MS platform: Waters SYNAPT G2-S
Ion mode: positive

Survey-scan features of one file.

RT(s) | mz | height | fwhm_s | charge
1132 | 171.149 | 2.8e2 | 1 | -
1132 | 159.971 | 1.7e2 | 1 | -
1132 | 325.212 | 2.2e2 | 4 | -
1133 | 366.256 | 2.2e2 | 2 | -
1133 | 331.213 | 2.1e2 | 2 | -
1133 | 448.257 | 1.7e2 | 3 | -
1133 | 125.107 | 1.4e2 | 5 | -
1133 | 274.179 | 1.4e2 | 2 | -
1133 | 183.175 | 1.7e2 | 2 | -
1134 | 477.264 | 1.7e2 | 3 | -
1134 | 344.254 | 2.9e2 | 1 | -
1134 | 240.231 | 2.1e2 | 1 | -
1134 | 492.279 | 1.6e2 | 2 | -
1136 | 513.307 | 1.4e2 | 5 | -
1137 | 187.126 | 1.4e2 | 4 | -
1138 | 279.093 | 2.5e2 | 1 | -
1138 | 448.253 | 1.5e2 | 2 | 1
1139 | 344.257 | 2.7e2 | 1 | -
1139 | 344.305 | 2.6e2 | 1 | -
1139 | 155.973 | 1.9e2 | 1 | -
1139 | 279.091 | 1.4e2 | 2 | -
1139 | 150.112 | 1.6e2 | 1 | -
1140 | 331.214 | 2.0e2 | 2 | -
1140 | 448.251 | 1.6e2 | 2 | -
1140 | 477.262 | 1.4e2 | 3 | -
1141 | 171.112 | 1.3e2 | 6 | -
1141 | 274.179 | 1.7e2 | 2 | -
1142 | 514.293 | 1.3e2 | 5 | -
1142 | 344.248 | 1.8e2 | 2 | -
1142 | 194.116 | 1.4e2 | 2 | -
1142 | 513.307 | 1.5e2 | 2 | -
1142 | 325.210 | 1.3e2 | 6 | -
1142 | 331.209 | 1.5e2 | 2 | -
1143 | 492.280 | 2.0e2 | 3 | -
1143 | 171.111 | 1.3e2 | 2 | -
1143 | 194.117 | 2.5e2 | 1 | -
1143 | 344.958 | 1.4e2 | 2 | -
1144 | 388.182 | 1.8e2 | 2 | -
1144 | 421.239 | 1.5e2 | 2 | -
1144 | 301.282 | 2.3e2 | 1 | -
1144 | 217.104 | 1.4e2 | 1 | -
1144 | 347.287 | 2.9e2 | 3 | -
1144 | 157.973 | 2.5e2 | 2 | -
1144 | 183.175 | 2.5e2 | 2 | -
1144 | 256.964 | 1.9e2 | 5 | -
1145 | 187.126 | 1.4e2 | 3 | -
1145 | 331.215 | 2.0e2 | 4 | -
1146 | 199.181 | 1.9e2 | 2 | -
1146 | 139.123 | 2.4e2 | 3 | -
1146 | 279.093 | 1.9e2 | 4 | -
1147 | 149.023 | 1.4e2 | 2 | -
1147 | 344.255 | 2.2e2 | 2 | -
1147 | 240.232 | 2.0e2 | 3 | -
1147 | 292.139 | 1.3e2 | 2 | -
1147 | 104.992 | 1.5e2 | 2 | -
1147 | 388.177 | 1.6e2 | 3 | -
1148 | 129.103 | 2.4e2 | 2 | -
1148 | 139.125 | 1.9e2 | 1 | -
1148 | 513.311 | 1.6e2 | 5 | -
1148 | 125.108 | 1.6e2 | 3 | -
1148 | 331.213 | 2.7e2 | 3 | -
1148 | 301.286 | 1.7e2 | 2 | -
1149 | 150.113 | 1.8e2 | 6 | -
1149 | 240.232 | 2.0e2 | 3 | -
1151 | 171.112 | 1.9e2 | 3 | -
1151 | 147.011 | 1.3e2 | 6 | -
1151 | 448.253 | 1.9e2 | 5 | -
1151 | 558.318 | 1.6e2 | 5 | -
1152 | 347.287 | 2.6e2 | 2 | -
1152 | 301.284 | 2.1e2 | 1 | -
1152 | 149.022 | 1.5e2 | 2 | -
1152 | 59.061 | 2.2e2 | 2 | -
1152 | 183.173 | 1.3e2 | 2 | -
1152 | 205.162 | 2.2e2 | 5 | -
1153 | 307.187 | 2.3e2 | 2 | -
1153 | 279.094 | 2.4e2 | 5 | -
1153 | 447.269 | 2.2e2 | 1 | -
1153 | 159.970 | 1.4e2 | 1 | -
1153 | 513.306 | 1.6e2 | 2 | -
1153 | 187.127 | 1.4e2 | 3 | -
1153 | 240.231 | 2.4e2 | 1 | -
1153 | 325.156 | 1.3e2 | 2 | -
1153 | 448.255 | 1.8e2 | 2 | -
1153 | 477.262 | 1.3e2 | 5 | -
1154 | 367.264 | 1.8e2 | 3 | -
1154 | 229.051 | 1.3e2 | 1 | -
1155 | 175.626 | 2.9e2 | 1 | -
1155 | 125.107 | 1.7e2 | 4 | -
1156 | 286.209 | 2.4e2 | 1 | -
1156 | 325.211 | 1.7e2 | 2 | -
1156 | 194.119 | 1.5e2 | 3 | -
1156 | 448.250 | 2.3e2 | 2 | -
1156 | 256.963 | 2.4e2 | 2 | -
1156 | 492.278 | 1.8e2 | 2 | -
1156 | 159.969 | 1.4e2 | 1 | -
1156 | 59.060 | 2.3e2 | 2 | -
1156 | 492.282 | 1.8e2 | 2 | -
1157 | 98.962 | 1.6e2 | 2 | -
1158 | 286.210 | 2.3e2 | 2 | -
1158 | 477.262 | 1.7e2 | 2 | -
1158 | 344.301 | 2.8e2 | 3 | -
1158 | 240.231 | 2.1e2 | 2 | -
1158 | 347.287 | 1.9e2 | 3 | -
1159 | 365.208 | 1.3e2 | 4 | -
1159 | 447.265 | 2.1e2 | 2 | -
1159 | 421.237 | 1.4e2 | 2 | -
1160 | 331.212 | 2.4e2 | 1 | -
1160 | 513.305 | 1.5e2 | 2 | -
1160 | 157.975 | 2.3e2 | 4 | -
1160 | 344.302 | 3.0e2 | 5 | -
1160 | 129.101 | 2.1e2 | 1 | -
1160 | 150.113 | 1.5e2 | 3 | -
1160 | 477.262 | 1.5e2 | 7 | -
1161 | 147.010 | 1.5e2 | 1 | -
1161 | 448.248 | 1.3e2 | 3 | -
1161 | 199.179 | 1.6e2 | 2 | -
1162 | 194.117 | 1.8e2 | 4 | -
1162 | 344.257 | 1.6e2 | 8 | -
1162 | 230.249 | 1.5e2 | 2 | -
1162 | 279.093 | 2.8e2 | 3 | -
1164 | 59.061 | 1.4e2 | 4 | -
1164 | 447.245 | 1.6e2 | 3 | -
1165 | 513.309 | 1.7e2 | 1 | -
1166 | 331.214 | 2.2e2 | 4 | -
1166 | 448.255 | 2.2e2 | 2 | -
1166 | 492.280 | 2.1e2 | 1 | -
1166 | 344.255 | 1.4e2 | 2 | -
1166 | 124.025 | 1.4e2 | 2 | -
1167 | 634.313 | 1.7e2 | 2 | -
1167 | 325.213 | 1.3e2 | 3 | -
1167 | 344.307 | 2.6e2 | 2 | -
1167 | 187.126 | 1.3e2 | 4 | -
1167 | 150.113 | 1.6e2 | 2 | -
1168 | 301.283 | 2.0e2 | 3 | -
1168 | 199.179 | 1.5e2 | 2 | -
1168 | 155.974 | 2.0e2 | 2 | -
1168 | 129.101 | 1.9e2 | 2 | -
1168 | 492.280 | 1.3e2 | 1 | -
1169 | 149.023 | 1.9e2 | 1 | -
1169 | 448.255 | 1.4e2 | 2 | -
1170 | 194.117 | 1.3e2 | 6 | -
1170 | 159.969 | 1.9e2 | 2 | -
1170 | 366.259 | 2.3e2 | 2 | -
1170 | 492.275 | 1.7e2 | 1 | -
1170 | 171.112 | 1.5e2 | 3 | -
1170 | 513.311 | 1.6e2 | 3 | -
1171 | 447.270 | 1.4e2 | 2 | -
1171 | 125.109 | 1.6e2 | 2 | -
1171 | 256.963 | 2.4e2 | 1 | -
1171 | 388.178 | 1.4e2 | 1 | -
1171 | 199.182 | 2.2e2 | 2 | -
1172 | 344.305 | 2.0e2 | 2 | -
1172 | 463.245 | 1.4e2 | 2 | -
1172 | 240.232 | 2.2e2 | 2 | -
1173 | 129.102 | 1.9e2 | 3 | -
1173 | 158.014 | 2.8e2 | 3 | -
1173 | 194.116 | 1.5e2 | 2 | -
1173 | 447.271 | 1.3e2 | 2 | -
1173 | 331.212 | 2.6e2 | 3 | -
1173 | 124.024 | 1.4e2 | 1 | -
1174 | 286.207 | 1.3e2 | 6 | -
1174 | 344.257 | 1.3e2 | 2 | -
1175 | 344.302 | 1.5e2 | 2 | -
1175 | 448.257 | 1.5e2 | 4 | -
1175 | 492.280 | 2.2e2 | 3 | -
1175 | 157.974 | 2.6e2 | 2 | -
1178 | 279.092 | 2.7e2 | 3 | -
1178 | 139.123 | 2.8e2 | 3 | -
1178 | 347.289 | 1.4e2 | 5 | -
1179 | 344.300 | 2.1e2 | 3 | -
1179 | 256.964 | 1.6e2 | 1 | -
1179 | 291.140 | 2.4e2 | 4 | -
1179 | 448.252 | 1.9e2 | 3 | -
1180 | 447.269 | 1.6e2 | 1 | -
1180 | 59.061 | 1.4e2 | 3 | -
1180 | 446.270 | 2.7e2 | 1 | -
1180 | 514.297 | 1.4e2 | 3 | -
1180 | 513.311 | 1.6e2 | 4 | -
1181 | 286.209 | 1.9e2 | 2 | -
1181 | 274.178 | 1.4e2 | 3 | -
1181 | 463.246 | 1.3e2 | 2 | -
1181 | 150.112 | 2.3e2 | 1 | -
1181 | 157.975 | 2.3e2 | 2 | -
1181 | 366.257 | 2.0e2 | 2 | -
1182 | 155.976 | 2.5e2 | 1 | -
1182 | 291.139 | 1.7e2 | 3 | -
1182 | 205.161 | 1.5e2 | 2 | -
1183 | 446.260 | 1.4e2 | 1 | -
1183 | 558.318 | 1.3e2 | 1 | -
1183 | 187.127 | 1.4e2 | 2 | -
1184 | 256.964 | 2.0e2 | 2 | -
1184 | 171.113 | 1.9e2 | 2 | -
1184 | 157.975 | 2.0e2 | 2 | -
1184 | 492.280 | 1.8e2 | 5 | -
1184 | 125.107 | 1.7e2 | 3 | -
1185 | 344.299 | 2.9e2 | 2 | -
1185 | 331.714 | 1.5e2 | 2 | -
1186 | 279.097 | 1.8e2 | 2 | -
1186 | 256.966 | 1.6e2 | 1 | -
1186 | 331.214 | 2.0e2 | 4 | -
1186 | 124.088 | 1.5e2 | 2 | -
1186 | 199.180 | 2.1e2 | 1 | -
1186 | 175.626 | 1.8e2 | 2 | -
1187 | 301.282 | 2.0e2 | 2 | -
1187 | 171.113 | 1.9e2 | 2 | -
1187 | 366.260 | 2.1e2 | 6 | -
1187 | 344.257 | 1.5e2 | 1 | -
1187 | 194.118 | 1.6e2 | 8 | -
1188 | 159.970 | 1.3e2 | 7 | -
1188 | 129.102 | 2.5e2 | 5 | -
1188 | 307.187 | 1.4e2 | 2 | -
1188 | 331.211 | 2.0e2 | 3 | -
1188 | 477.262 | 1.6e2 | 3 | -
1188 | 59.061 | 1.6e2 | 6 | -
1189 | 448.253 | 1.6e2 | 5 | -
1191 | 155.974 | 1.7e2 | 7 | -
1191 | 147.010 | 1.5e2 | 6 | -
1191 | 171.149 | 2.6e2 | 5 | -
1191 | 447.243 | 2.0e2 | 2 | -
1191 | 331.714 | 1.4e2 | 4 | -
1193 | 240.234 | 2.0e2 | 1 | -
1193 | 492.277 | 1.8e2 | 1 | -
1193 | 325.212 | 1.7e2 | 3 | -
1193 | 157.976 | 1.8e2 | 2 | -
1193 | 194.116 | 1.5e2 | 1 | -
1193 | 447.270 | 1.3e2 | 6 | -
1193 | 301.285 | 2.2e2 | 2 | -
1193 | 331.215 | 1.8e2 | 3 | -
1193 | 171.113 | 1.6e2 | 2 | -
1194 | 199.182 | 2.2e2 | 1 | -
1194 | 366.257 | 1.5e2 | 2 | -
1194 | 124.025 | 1.3e2 | 2 | -
1194 | 59.061 | 1.4e2 | 2 | -
1195 | 175.624 | 1.5e2 | 2 | -
1195 | 125.107 | 1.6e2 | 3 | -
1196 | 308.708 | 2.0e2 | 1 | -
1196 | 171.149 | 2.7e2 | 5 | -
1196 | 477.260 | 1.4e2 | 2 | -
1196 | 325.212 | 1.4e2 | 2 | -
1197 | 256.965 | 2.2e2 | 1 | -
1197 | 448.248 | 2.2e2 | 1 | -
1197 | 124.025 | 1.5e2 | 3 | -
1198 | 205.162 | 1.8e2 | 2 | -
1198 | 342.721 | 1.4e2 | 2 | -
1198 | 492.279 | 2.4e2 | 2 | -
1198 | 175.626 | 1.5e2 | 2 | -
1199 | 571.315 | 1.3e2 | 1 | -
1199 | 139.123 | 2.7e2 | 1 | -
1199 | 129.102 | 1.8e2 | 3 | -
1199 | 514.297 | 1.7e2 | 1 | -
1199 | 447.271 | 1.5e2 | 2 | -
1200 | 240.233 | 2.1e2 | 2 | -
1200 | 59.061 | 1.8e2 | 2 | -
1200 | 104.992 | 1.3e2 | 1 | -
1200 | 325.206 | 1.3e2 | 2 | -
1201 | 157.974 | 2.1e2 | 2 | -
1201 | 171.113 | 2.0e2 | 4 | -
1202 | 199.180 | 1.7e2 | 3 | -
1204 | 150.112 | 1.5e2 | 4 | -
1204 | 256.963 | 2.1e2 | 2 | -
1204 | 194.117 | 1.8e2 | 4 | -
1204 | 344.305 | 1.5e2 | 5 | -
1205 | 448.251 | 1.5e2 | 3 | -
1205 | 240.230 | 2.4e2 | 1 | -
1206 | 187.127 | 2.0e2 | 1 | -
1206 | 170.131 | 1.4e2 | 2 | -
1206 | 492.282 | 1.4e2 | 2 | -
1206 | 514.291 | 1.4e2 | 3 | -
1207 | 129.102 | 2.1e2 | 4 | -
1207 | 344.298 | 1.6e2 | 2 | -
1207 | 139.123 | 3.0e2 | 1 | -
1207 | 325.210 | 1.6e2 | 1 | -
1208 | 175.625 | 2.1e2 | 1 | -
1208 | 229.050 | 1.5e2 | 3 | -
1208 | 124.023 | 1.4e2 | 1 | -
1208 | 157.974 | 2.0e2 | 5 | -
1209 | 147.010 | 1.4e2 | 1 | -
1209 | 331.214 | 2.9e2 | 2 | -
1209 | 240.230 | 1.6e2 | 2 | -
1210 | 492.276 | 1.5e2 | 4 | -
1210 | 513.306 | 1.6e2 | 4 | -
1210 | 301.284 | 1.4e2 | 3 | -
1211 | 279.094 | 2.4e2 | 2 | -
1211 | 85.028 | 1.6e2 | 2 | -
1211 | 448.248 | 2.8e2 | 1 | -
1212 | 240.231 | 1.9e2 | 3 | -
1212 | 447.272 | 1.3e2 | 2 | -
1213 | 279.090 | 2.1e2 | 2 | -
1214 | 157.975 | 2.3e2 | 4 | -
1214 | 301.282 | 1.6e2 | 1 | -
1214 | 199.180 | 1.9e2 | 2 | -
1214 | 344.297 | 2.1e2 | 1 | -
1215 | 256.964 | 1.6e2 | 2 | -
1215 | 291.136 | 2.9e2 | 10 | -
1215 | 331.211 | 1.8e2 | 2 | -
1218 | 175.626 | 1.3e2 | 3 | -
1218 | 194.118 | 2.2e2 | 2 | -
1218 | 155.974 | 1.6e2 | 1 | -
1218 | 513.308 | 1.3e2 | 2 | -
1218 | 331.215 | 2.4e2 | 2 | -
1218 | 129.103 | 2.4e2 | 1 | -
1218 | 240.229 | 1.7e2 | 2 | -
1219 | 205.162 | 1.3e2 | 2 | -
1220 | 229.050 | 1.5e2 | 2 | -
1220 | 477.260 | 1.4e2 | 2 | -
1221 | 171.113 | 2.0e2 | 2 | -
1221 | 291.138 | 2.3e2 | 2 | -
1221 | 199.178 | 1.5e2 | 1 | -
1222 | 171.151 | 2.1e2 | 2 | -
1222 | 194.118 | 2.0e2 | 1 | -
1222 | 125.106 | 1.8e2 | 2 | -
1222 | 129.102 | 2.4e2 | 3 | -
1222 | 279.092 | 2.2e2 | 3 | -
1222 | 534.254 | 1.4e2 | 2 | -
1222 | 124.025 | 1.6e2 | 2 | -
1223 | 256.964 | 2.1e2 | 1 | -
1223 | 346.280 | 1.5e2 | 2 | -
1223 | 240.231 | 1.3e2 | 1 | -
1223 | 159.999 | 1.4e2 | 2 | -
1223 | 150.113 | 1.7e2 | 3 | -
1223 | 301.284 | 1.6e2 | 7 | -
1224 | 492.278 | 2.1e2 | 2 | -
1224 | 155.975 | 1.9e2 | 2 | -
1224 | 125.107 | 1.6e2 | 2 | -
1224 | 256.961 | 1.5e2 | 2 | -
1225 | 285.206 | 2.2e2 | 2 | -
1226 | 386.748 | 1.4e2 | 2 | -
1228 | 153.138 | 1.4e2 | 8 | -
1228 | 171.147 | 1.7e2 | 3 | -
1230 | 171.112 | 1.6e2 | 3 | -
1230 | 187.127 | 1.3e2 | 4 | -
1231 | 285.207 | 1.6e2 | 3 | -
1231 | 301.288 | 1.9e2 | 1 | -
1231 | 301.283 | 1.4e2 | 1 | -
1231 | 221.028 | 1.3e2 | 3 | -
1231 | 240.231 | 2.2e2 | 5 | -
1231 | 477.263 | 1.4e2 | 3 | -
1232 | 256.964 | 2.0e2 | 6 | -
1232 | 124.024 | 1.4e2 | 2 | -
1233 | 125.108 | 1.5e2 | 8 | -
1233 | 199.179 | 1.5e2 | 3 | -
1233 | 346.285 | 2.1e2 | 2 | -
1234 | 279.091 | 2.0e2 | 2 | -
1234 | 331.214 | 2.3e2 | 1 | -
1234 | 230.247 | 2.1e2 | 1 | -
1234 | 159.971 | 1.4e2 | 1 | -
1234 | 325.212 | 1.9e2 | 2 | -
1234 | 199.182 | 1.4e2 | 2 | -
1235 | 492.278 | 1.4e2 | 2 | -
1235 | 489.262 | 1.5e2 | 2 | -
1236 | 279.095 | 1.6e2 | 3 | -
1236 | 129.102 | 2.2e2 | 4 | -
1236 | 150.113 | 2.1e2 | 2 | -
1237 | 285.208 | 1.8e2 | 1 | -
1237 | 175.625 | 1.5e2 | 2 | -
1237 | 194.118 | 1.6e2 | 2 | -
1238 | 448.255 | 2.0e2 | 1 | -
1238 | 492.277 | 1.6e2 | 1 | -
1238 | 421.237 | 2.0e2 | 1 | -
1239 | 240.229 | 1.7e2 | 1 | -
1239 | 171.148 | 2.6e2 | 3 | -
1239 | 153.139 | 1.7e2 | 1 | -
1240 | 205.161 | 1.6e2 | 2 | -
1240 | 256.963 | 1.6e2 | 1 | -
1240 | 514.290 | 2.0e2 | 2 | -
1240 | 308.710 | 1.5e2 | 2 | -
1240 | 558.316 | 1.4e2 | 2 | -
1241 | 240.232 | 2.1e2 | 3 | -
1241 | 279.091 | 2.0e2 | 7 | -
1241 | 159.969 | 1.4e2 | 6 | -
1241 | 153.138 | 1.3e2 | 1 | -
1241 | 194.115 | 1.8e2 | 3 | -
1244 | 155.973 | 1.6e2 | 4 | -
1244 | 199.179 | 1.6e2 | 4 | -
1244 | 205.162 | 2.0e2 | 1 | -
1244 | 446.260 | 1.6e2 | 1 | -
1245 | 199.182 | 1.9e2 | 1 | -
1245 | 343.294 | 1.7e2 | 1 | -
1245 | 463.248 | 1.4e2 | 1 | -
1246 | 325.211 | 1.4e2 | 2 | -
1246 | 194.118 | 1.9e2 | 4 | -
1247 | 301.283 | 2.1e2 | 2 | -
1247 | 59.060 | 1.4e2 | 2 | -
1247 | 230.248 | 1.8e2 | 5 | -
1247 | 125.107 | 1.3e2 | 3 | -
1248 | 492.279 | 2.3e2 | 2 | -
1248 | 171.112 | 2.1e2 | 4 | -
1248 | 205.161 | 2.2e2 | 2 | -
1248 | 199.180 | 1.6e2 | 2 | -
1248 | 448.258 | 1.5e2 | 4 | -
1248 | 331.215 | 1.6e2 | 1 | -
1249 | 256.963 | 1.9e2 | 1 | -
1250 | 291.140 | 1.6e2 | 1 | -
1250 | 171.113 | 1.7e2 | 2 | -
1250 | 346.287 | 1.7e2 | 2 | -
1250 | 155.975 | 1.4e2 | 2 | -
1251 | 342.721 | 1.3e2 | 2 | -
1251 | 194.118 | 1.8e2 | 2 | -
1251 | 167.152 | 1.8e2 | 2 | -
1251 | 59.060 | 2.0e2 | 1 | -
